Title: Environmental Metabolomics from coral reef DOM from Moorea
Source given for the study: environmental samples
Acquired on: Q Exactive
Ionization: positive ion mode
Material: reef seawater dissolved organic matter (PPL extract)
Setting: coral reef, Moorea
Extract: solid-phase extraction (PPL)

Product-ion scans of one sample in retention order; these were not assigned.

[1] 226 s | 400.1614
No.;M/Z;Relative [%]
1;287.0920;25
2;301.1075;31
3;319.1183;50
4;337.1298;39
5;347.1134;49
6;347.1505;25
7;365.1241;100
8;365.1617;37
9;383.1336;63
10;400.1641;38

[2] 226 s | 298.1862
No.;M/Z;Relative [%]
1;87.0443;36
2;89.0599;22
3;99.0443;100
4;117.0548;15
5;131.0706;17
6;133.0862;12
7;161.0812;15
8;175.0969;4
9;249.1337;14
10;281.1601;21

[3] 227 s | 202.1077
No.;M/Z;Relative [%]
1;96.0445;15
2;100.0394;14
3;100.0759;12
4;114.0553;13
5;128.0709;46
6;142.0865;100
7;152.0709;20
8;160.0974;70
9;167.1068;16
10;170.0815;64

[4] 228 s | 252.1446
No.;M/Z;Relative [%]
1;83.0494;8
2;97.0650;6
3;101.0599;3
4;111.0443;62
5;115.0756;35
6;129.0548;28
7;143.0705;40
8;161.0812;42
9;203.0917;11
10;217.1076;100

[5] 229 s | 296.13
No.;M/Z;Relative [%]
1;127.0391;48
2;169.0498;23
3;197.0448;100
4;204.1020;10
5;218.1175;7
6;232.0973;7
7;236.1651;20
8;246.1129;7
9;264.1233;39
10;278.1395;17

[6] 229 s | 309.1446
No.;M/Z;Relative [%]
1;147.1169;14
2;218.1182;46
3;221.1299;14
4;246.1129;70
5;274.1075;21
6;277.1194;23
7;291.1334;22
8;291.1716;21
9;292.1180;65
10;309.1448;100

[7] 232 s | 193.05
No.;M/Z;Relative [%]
1;88.0218;100
2;122.0094;73
3;176.0202;23

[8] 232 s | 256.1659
No.;M/Z;Relative [%]
1;80.0498;6
2;119.0857;3
3;164.1074;16
4;182.1179;3
5;196.0968;3
6;196.1335;25
7;214.1443;79
8;224.0927;3
9;238.1072;4
10;256.1666;100

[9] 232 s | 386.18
No.;M/Z;Relative [%]
1;117.0548;48
2;287.1282;43
3;305.1021;53
4;323.1136;67
5;333.0966;47
6;333.1340;73
7;351.1084;88
8;351.1453;100
9;369.1194;66
10;369.1566;51

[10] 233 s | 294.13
No.;M/Z;Relative [%]
1;120.0810;15
2;180.1023;13
3;188.0715;8
4;188.1069;8
5;202.0867;11
6;216.1023;8
7;234.1123;11
8;262.1076;100
9;276.1236;37
10;294.1344;88

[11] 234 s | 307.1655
No.;M/Z;Relative [%]
1;188.0711;6
2;220.0973;11
3;233.1295;10
4;247.1097;5
5;247.1445;6
6;248.1284;44
7;275.1047;7
8;275.1396;13
9;289.1548;16
10;307.1664;100

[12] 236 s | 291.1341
No.;M/Z;Relative [%]
1;124.0760;31
2;200.1073;5
3;228.1025;8
4;230.1203;6
5;245.1290;100
6;246.1127;11
7;247.1446;6
8;273.1238;41
9;274.1076;20
10;291.1333;96

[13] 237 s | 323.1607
No.;M/Z;Relative [%]
1;182.0815;17
2;246.1128;13
3;263.1388;10
4;273.1237;37
5;291.0958;14
6;291.1344;40
7;305.1086;8
8;305.1489;40
9;306.1357;11
10;323.1607;100

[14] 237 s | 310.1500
No.;M/Z;Relative [%]
1;127.0391;5
2;139.0393;100
3;151.0394;7
4;179.0342;5
5;183.0656;14
6;211.0606;7
7;243.0868;32
8;292.1184;7
9;293.1500;29
10;310.1526;44

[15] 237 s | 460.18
No.;M/Z;Relative [%]
1;319.1186;53
2;347.1136;76
3;361.1297;55
4;365.1261;66
5;379.0942;53
6;379.1429;88
7;389.1199;50
8;393.1196;56
9;407.1353;87
10;425.1488;100

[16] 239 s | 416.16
No.;M/Z;Relative [%]
1;318.2798;49
2;321.0973;40
3;335.1127;56
4;345.1339;37
5;353.1226;48
6;363.1072;53
7;363.1446;61
8;381.1178;100
9;381.1560;62
10;399.1213;48

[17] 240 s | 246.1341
No.;M/Z;Relative [%]
1;95.0494;7
2;112.0759;25
3;127.0755;12
4;140.0708;28
5;155.0706;17
6;158.0815;10
7;172.0972;13
8;182.0815;100
9;214.1073;6
10;218.0818;9

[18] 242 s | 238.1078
No.;M/Z;Relative [%]
1;93.0700;4
2;121.0650;100
3;157.0499;3
4;164.0709;35
5;206.0813;3
6;206.1179;3
7;220.0974;3
8;220.1327;2
9;224.0921;3
10;238.1078;19

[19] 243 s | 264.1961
No.;M/Z;Relative [%]
1;98.0967;8
2;107.0857;7
3;121.1015;23
4;123.1170;4
5;124.1124;11
6;149.0965;6
7;167.1071;6
8;220.2065;3
9;232.0607;3
10;264.1963;100

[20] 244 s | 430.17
No.;M/Z;Relative [%]
1;317.1025;34
2;335.1137;39
3;349.1293;49
4;363.1081;35
5;367.1407;40
6;377.1207;57
7;381.1187;32
8;395.1334;100
9;413.1464;53
10;430.1637;32

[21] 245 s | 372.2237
No.;M/Z;Relative [%]
1;87.0443;3
2;89.0599;27
3;103.0392;2
4;117.0548;100
5;133.0862;22
6;161.0813;10
7;177.1126;6
8;337.1305;2
9;355.1973;14
10;372.2222;5

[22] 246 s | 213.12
No.;M/Z;Relative [%]
1;94.0653;15
2;95.0686;12
3;119.0606;16
4;120.0641;17
5;196.0954;13
6;213.1216;100

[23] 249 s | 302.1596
No.;M/Z;Relative [%]
1;88.0758;100
2;147.0446;32
3;207.1015;28
4;221.1188;27
5;249.1120;32
6;267.1229;58
7;270.1340;41
8;284.1498;53
9;285.0963;24
10;285.1328;41

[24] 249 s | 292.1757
No.;M/Z;Relative [%]
1;83.0858;3
2;86.0603;16
3;104.0708;100
4;111.0806;3
5;122.0814;8
6;189.1126;3
7;256.1449;2
8;274.1082;2
9;274.1432;2
10;274.1668;4

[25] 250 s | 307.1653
No.;M/Z;Relative [%]
1;113.0601;1
2;229.1346;7
3;247.1467;1
4;257.1289;3
5;261.1604;7
6;274.1318;2
7;275.1044;2
8;275.1396;12
9;289.1548;68
10;307.1657;100

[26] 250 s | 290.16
No.;M/Z;Relative [%]
1;111.0442;44
2;143.0707;31
3;161.0812;62
4;177.0915;27
5;181.0862;100
6;195.1018;26
7;205.0864;24
8;223.0969;73
9;241.1075;86
10;273.1332;32

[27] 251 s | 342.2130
No.;M/Z;Relative [%]
1;87.0443;32
2;89.0599;25
3;99.0442;100
4;117.0547;13
5;131.0705;19
6;133.0861;16
7;161.0812;5
8;175.0970;5
9;205.1072;4
10;325.1863;15

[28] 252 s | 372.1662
No.;M/Z;Relative [%]
1;89.0599;70
2;114.0916;50
3;133.0861;54
4;242.1754;55
5;266.1025;42
6;291.1233;54
7;309.1340;43
8;319.1182;55
9;337.1288;100
10;355.1408;73

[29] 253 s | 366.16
No.;M/Z;Relative [%]
1;242.0814;9
2;274.1076;37
3;288.1225;24
4;302.1032;15
5;316.1184;56
6;334.1290;69
7;348.1463;17
8;348.1821;7
9;349.1301;12
10;366.1563;100

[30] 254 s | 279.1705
No.;M/Z;Relative [%]
1;86.0967;15
2;120.0811;100
3;122.0603;6
4;149.0237;3
5;190.1236;3
6;229.1359;3
7;234.1136;3
8;247.1442;14
9;261.1280;3
10;279.1707;42
